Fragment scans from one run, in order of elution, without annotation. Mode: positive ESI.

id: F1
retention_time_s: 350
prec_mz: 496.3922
mz_array: [479.3296, 453.3354, 414.1861, 337.1663, 337.1042, 331.1912, 320.1159, 307.1959, 293.2091, 261.1078, 258.1047, 191.1047, 184.0728, 172.0130, 170.1148, 161.0967, 137.0922, 124.9991, 121.0995, 105.0313, 104.1056, 99.0467]
intensity_array: [20, 18, 18, 20, 18, 23, 18, 19, 18, 40, 28, 17, 100, 17, 17, 17, 24, 61, 17, 19, 40, 18]

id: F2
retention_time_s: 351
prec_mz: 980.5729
mz_array: [904.4525, 904.4125, 903.4232, 844.4111, 685.3232, 625.3033, 565.2779, 506.2585, 461.2679, 363.2298, 303.2117, 247.1480, 237.1638, 235.1456, 234.1344, 233.1242, 225.1675, 204.0930, 191.0816, 169.0989, 143.0861, 105.0702]
intensity_array: [73, 63, 100, 52, 71, 81, 62, 49, 71, 74, 76, 43, 57, 58, 51, 49, 48, 73, 52, 42, 77, 64]

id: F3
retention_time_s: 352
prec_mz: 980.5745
mz_array: [904.4229, 903.4235, 745.3492, 565.2727, 423.2545, 364.2331, 363.2264, 303.2087, 248.1538, 236.1552, 225.1603, 217.0982, 195.1129, 169.0817, 167.0850, 147.1150, 143.0890, 132.0863, 131.0861, 129.0696, 105.0688, 91.0514]
intensity_array: [90, 100, 54, 46, 43, 40, 89, 82, 37, 41, 40, 38, 49, 46, 51, 40, 46, 44, 44, 41, 48, 41]

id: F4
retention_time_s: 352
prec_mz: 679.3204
mz_array: [557.8734, 544.6675, 532.6427, 510.2524, 509.7540, 498.3007, 489.3575, 415.1619, 392.1480, 371.6660, 367.2598, 367.1423, 366.1380, 365.1341, 364.7190, 349.1875, 339.1088, 338.1051, 337.1039, 269.2291, 268.1699, 161.0665]
intensity_array: [3, 3, 4, 3, 4, 3, 4, 3, 3, 3, 3, 5, 15, 100, 3, 3, 4, 14, 58, 3, 3, 3]

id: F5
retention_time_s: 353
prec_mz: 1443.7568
mz_array: [1440.6449, 1439.6427, 1386.6047, 1385.5945, 1384.5852, 1383.5830, 1357.5743, 1326.6515, 1325.5573, 1324.5742, 1323.5634, 1264.5382, 1263.5308, 1204.4954, 1203.5255, 1143.4843, 1083.4664, 882.4388, 521.3010, 263.1601, 201.1273, 184.1253]
intensity_array: [38, 27, 40, 50, 83, 100, 29, 26, 34, 36, 58, 48, 54, 33, 52, 27, 27, 25, 30, 25, 32, 23]

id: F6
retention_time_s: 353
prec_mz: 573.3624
mz_array: [557.3335, 556.2797, 537.3414, 537.2835, 519.2651, 401.2771, 366.1392, 365.1345, 337.1967, 337.1065, 314.2783, 313.2726, 262.1162, 261.1091, 234.9697, 233.0778, 227.1267, 223.1006, 149.0576, 110.9761, 107.0487, 98.9820]
intensity_array: [13, 12, 12, 15, 9, 12, 15, 76, 10, 35, 26, 100, 11, 43, 12, 12, 13, 9, 9, 11, 9, 26]

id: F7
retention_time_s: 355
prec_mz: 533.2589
mz_array: [521.1498, 504.1383, 503.1378, 399.1114, 381.1012, 364.1250, 363.1299, 362.1276, 163.0751, 160.9901, 105.0332]
intensity_array: [2, 7, 27, 3, 2, 2, 10, 100, 10, 2, 17]

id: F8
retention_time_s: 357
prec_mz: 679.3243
mz_array: [677.4365, 676.8989, 367.1422, 366.1396, 365.1344, 345.1421, 339.1094, 338.1078, 337.1042, 331.1910, 312.2182, 307.1904]
intensity_array: [2, 2, 4, 21, 78, 2, 7, 30, 100, 2, 2, 3]

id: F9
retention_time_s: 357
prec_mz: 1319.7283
mz_array: [1317.8394, 1317.6361, 1317.1754, 1316.6362, 1315.6165, 1177.8854, 716.3193, 649.3102, 501.2204, 434.2076, 433.2002, 433.1112, 307.1729, 284.1226, 265.1050, 262.1381, 223.1449, 217.1098, 195.1162, 173.0821, 155.0898, 155.0675]
intensity_array: [40, 58, 40, 51, 100, 40, 44, 51, 42, 40, 64, 42, 44, 38, 73, 38, 38, 93, 40, 47, 42, 42]

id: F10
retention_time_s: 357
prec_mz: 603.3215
mz_array: [603.3195, 600.2841, 584.8503, 566.3411, 457.8036, 412.2119, 366.1395, 365.1352, 337.0998, 301.2191, 295.2313, 262.1103, 261.1089, 245.1515, 239.1110, 227.1724, 225.1452, 201.1131, 188.1287, 185.1220, 127.9881, 105.0699]
intensity_array: [7, 9, 7, 6, 6, 7, 18, 100, 7, 7, 7, 21, 42, 9, 7, 6, 7, 6, 7, 6, 6, 6]

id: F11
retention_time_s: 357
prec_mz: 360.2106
mz_array: [358.2077, 302.1653, 164.0779, 163.0742, 149.0490, 105.0336]
intensity_array: [3, 2, 16, 100, 2, 27]

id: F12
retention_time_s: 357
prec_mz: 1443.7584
mz_array: [1441.6655, 1440.6537, 1439.6577, 1438.6561, 1385.5852, 1384.5819, 1383.5834, 1325.5696, 1324.5903, 1324.5688, 1324.5490, 1323.5662, 1264.5359, 1263.5425, 1207.5612, 1204.5924, 1144.5087, 1023.4714, 762.3817, 279.1694, 243.1349, 207.1177]
intensity_array: [18, 35, 30, 24, 31, 78, 100, 25, 50, 21, 35, 99, 28, 40, 18, 20, 19, 19, 19, 26, 22, 20]

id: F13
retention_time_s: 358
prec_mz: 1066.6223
mz_array: [990.4637, 989.4518, 891.4012, 831.3719, 771.3477, 711.3239, 651.3101, 629.3333, 591.2964, 449.2674, 329.2279, 273.1609, 237.1626, 219.1144, 193.1013, 192.0924, 167.0869, 157.0982, 147.1145, 145.0983, 129.0693, 119.0869]
intensity_array: [58, 65, 47, 45, 56, 79, 43, 100, 53, 46, 47, 41, 41, 84, 40, 46, 39, 41, 56, 41, 43, 44]

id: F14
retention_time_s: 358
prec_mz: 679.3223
mz_array: [519.3322, 431.2468, 421.2764, 393.2308, 367.1390, 366.1371, 365.1354, 363.2107, 339.1126, 338.1084, 337.1044, 329.6873, 321.1756, 288.0467, 264.1184, 261.1573, 240.1541, 216.1059, 205.1052, 189.1241, 185.0948, 178.1448]
intensity_array: [3, 3, 3, 3, 7, 33, 100, 3, 7, 18, 85, 3, 6, 3, 4, 6, 3, 4, 3, 4, 3, 3]

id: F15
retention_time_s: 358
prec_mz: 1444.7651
mz_array: [1442.5721, 1441.6290, 1386.5914, 1385.5837, 1384.5853, 1383.5741, 1325.5814, 1324.5634, 1323.5565, 1264.5466, 1263.5299, 1203.5178, 1144.5587, 1144.5039, 1143.4893, 762.4056, 337.1855, 325.1902, 315.1708, 267.1189, 157.1042, 129.0690]
intensity_array: [17, 22, 28, 58, 57, 100, 29, 62, 54, 36, 56, 22, 19, 19, 31, 19, 20, 25, 17, 21, 17, 21]

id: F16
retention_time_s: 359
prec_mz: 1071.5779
mz_array: [1069.4810, 1068.5187, 1067.5127, 1011.4524, 990.4672, 891.4017, 832.3738, 831.3660, 772.3561, 771.3553, 712.3438, 711.3303, 651.3135, 591.2907, 450.2719, 389.2456, 329.2195, 273.1661, 251.1783, 205.1054, 199.1481, 197.1329]
intensity_array: [37, 46, 42, 24, 31, 41, 40, 38, 25, 100, 25, 24, 56, 37, 24, 44, 57, 36, 26, 25, 25, 25]

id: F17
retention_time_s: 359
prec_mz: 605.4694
mz_array: [603.8796, 603.4056, 602.3311, 598.0795, 597.3942, 580.8234, 572.6920, 534.2588, 490.8810, 367.1346, 366.1378, 365.1354, 338.1064, 337.1048, 267.1541, 262.1098, 261.1085, 237.2271, 163.1065, 144.0788, 143.1044, 133.0861]
intensity_array: [8, 15, 8, 8, 11, 7, 8, 7, 8, 10, 47, 100, 16, 52, 7, 8, 43, 7, 7, 8, 7, 11]

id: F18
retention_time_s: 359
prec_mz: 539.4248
mz_array: [537.3365, 537.3000, 534.3967, 534.3350, 533.8390, 533.3270, 532.3763, 531.8571, 531.3532, 530.8531, 523.3730, 451.2357, 407.2041, 301.7212, 295.6995, 277.2165, 272.1566, 233.1911, 177.1154, 163.1142, 133.0838, 93.0721]
intensity_array: [19, 30, 19, 19, 22, 32, 20, 22, 92, 100, 19, 49, 28, 19, 19, 33, 19, 60, 27, 19, 38, 29]

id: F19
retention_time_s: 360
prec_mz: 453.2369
mz_array: [451.2284, 445.2775, 436.2284, 389.2206, 386.7341, 321.1019, 304.1968, 277.2166, 265.1657, 254.1425, 253.1363, 233.0807, 221.1396, 209.1177, 200.0993, 186.0890, 165.0829, 153.0809, 133.0822, 121.0656, 118.0790, 107.0836]
intensity_array: [47, 49, 36, 80, 100, 36, 36, 59, 64, 36, 36, 37, 77, 53, 45, 35, 60, 40, 59, 84, 55, 49]

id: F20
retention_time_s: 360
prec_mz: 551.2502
mz_array: [548.3685, 385.1272, 351.1469, 342.0993, 341.1010, 195.0968, 194.0884, 193.0861, 163.0748, 150.0629, 149.0596, 105.0331]
intensity_array: [3, 3, 3, 3, 9, 2, 7, 50, 3, 7, 100, 33]

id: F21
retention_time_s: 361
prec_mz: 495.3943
mz_array: [493.2794, 490.2953, 489.8028, 489.3026, 487.8275, 487.3304, 486.8267, 481.3469, 451.2601, 433.2354, 431.2744, 430.7646, 414.2021, 345.7407, 305.1622, 277.2170, 246.1595, 233.1935, 133.0838, 130.0795, 122.0662, 102.0702]
intensity_array: [12, 17, 41, 32, 30, 25, 100, 11, 12, 18, 14, 27, 15, 12, 11, 15, 12, 19, 18, 12, 11, 11]

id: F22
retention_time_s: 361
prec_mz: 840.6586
mz_array: [825.5496, 824.5471, 823.5443, 653.3239, 590.7891, 571.9976, 499.3261, 348.1738, 322.9893, 277.2153, 264.7265, 233.1877, 231.0575, 228.0663, 205.1595, 177.1247, 165.0947, 149.0947, 147.0789, 121.0633, 117.0685, 91.0519]
intensity_array: [50, 34, 78, 24, 24, 25, 24, 25, 25, 39, 25, 100, 24, 24, 27, 27, 38, 43, 25, 36, 25, 25]

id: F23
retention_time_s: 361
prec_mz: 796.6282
mz_array: [793.5315, 781.5351, 780.5217, 779.5218, 695.4234, 678.9023, 654.2033, 604.2461, 567.2977, 517.0969, 407.0149, 342.1825, 234.1924, 233.1884, 227.1286, 215.0931, 193.1190, 191.1211, 147.0785, 135.0813, 133.0853, 121.0627]
intensity_array: [32, 40, 48, 84, 36, 28, 27, 26, 44, 26, 30, 26, 60, 100, 43, 31, 30, 27, 47, 45, 36, 41]

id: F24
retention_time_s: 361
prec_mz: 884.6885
mz_array: [882.3732, 867.5594, 851.8546, 713.2152, 711.4005, 621.3585, 607.7847, 598.7751, 544.2034, 365.7067, 359.1888, 297.0892, 260.2138, 245.0751, 233.1944, 187.1102, 184.1063, 178.8701, 135.0780, 134.1010, 98.9706, 94.0490]
intensity_array: [51, 100, 66, 53, 49, 53, 53, 49, 53, 49, 55, 49, 55, 51, 68, 51, 53, 51, 49, 60, 47, 70]

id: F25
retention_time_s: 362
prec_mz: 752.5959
mz_array: [737.5078, 736.4886, 735.4914, 514.2390, 480.2309, 454.7397, 343.7031, 303.0646, 277.2174, 274.1676, 271.1506, 234.1909, 233.1882, 223.1420, 219.1170, 189.1308, 177.1098, 163.1076, 147.0793, 133.0866, 118.0774, 117.0675]
intensity_array: [24, 40, 58, 21, 21, 21, 19, 19, 21, 20, 26, 22, 100, 21, 20, 21, 26, 29, 44, 30, 27, 21]

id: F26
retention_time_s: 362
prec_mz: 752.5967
mz_array: [750.5350, 735.4924, 605.2485, 604.3000, 583.7693, 581.2980, 498.2118, 484.7598, 463.7660, 429.2843, 394.2122, 373.1930, 351.2040, 293.2125, 283.0881, 259.0958, 254.0292, 224.1202, 165.0906, 163.0754, 149.0983, 113.1311]
intensity_array: [67, 84, 56, 58, 53, 62, 56, 53, 64, 56, 53, 53, 53, 60, 56, 60, 56, 60, 56, 80, 100, 56]

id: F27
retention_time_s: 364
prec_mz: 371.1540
mz_array: [369.1524, 369.1175, 368.1516, 315.0482, 313.0587, 311.0529, 310.0965, 309.0931, 296.0373, 293.0358, 235.0013, 209.0277, 204.0134, 191.0139, 181.0143, 172.9960, 164.0792, 163.0751, 150.9841, 146.9688, 106.0348, 105.0332]
intensity_array: [6, 10, 5, 4, 5, 5, 5, 13, 5, 10, 6, 6, 5, 6, 5, 5, 17, 90, 6, 4, 11, 100]

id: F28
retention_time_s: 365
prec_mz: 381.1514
mz_array: [334.0142, 328.0642, 316.0053, 311.0514, 310.0484, 296.2570, 293.0456, 277.2278, 270.0164, 252.0081, 240.0127, 233.9968, 230.9941, 226.0092, 224.9968, 192.1753, 181.9630, 175.1458, 167.1020, 163.0744, 105.0330, 95.0834]
intensity_array: [23, 14, 45, 21, 35, 8, 10, 10, 16, 22, 9, 16, 9, 9, 10, 10, 10, 9, 10, 69, 100, 9]

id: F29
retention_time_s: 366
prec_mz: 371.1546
mz_array: [369.1436, 368.1441, 354.2660, 353.2678, 320.2797, 319.3055, 310.0871, 309.0955, 295.0484, 295.0215, 277.0294, 263.0004, 235.0081, 224.9962, 209.0279, 196.9759, 164.0800, 163.0750, 162.0116, 106.0354, 105.0333, 93.0722]
intensity_array: [7, 6, 8, 17, 6, 5, 5, 16, 9, 6, 5, 8, 6, 5, 5, 8, 14, 89, 6, 11, 100, 6]

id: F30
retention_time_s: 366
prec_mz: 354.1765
mz_array: [352.2114, 324.0839, 314.1819, 303.0680, 293.1214, 287.0627, 253.0891, 220.0612, 197.0122, 177.0958, 164.0755, 163.0744, 137.1341, 135.1160, 107.0816, 106.0350, 105.0323]
intensity_array: [33, 32, 32, 35, 30, 43, 36, 38, 33, 32, 52, 90, 30, 38, 40, 38, 100]

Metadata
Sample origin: Homo sapiens
Instrument: maXis
Material: skin swab
Study: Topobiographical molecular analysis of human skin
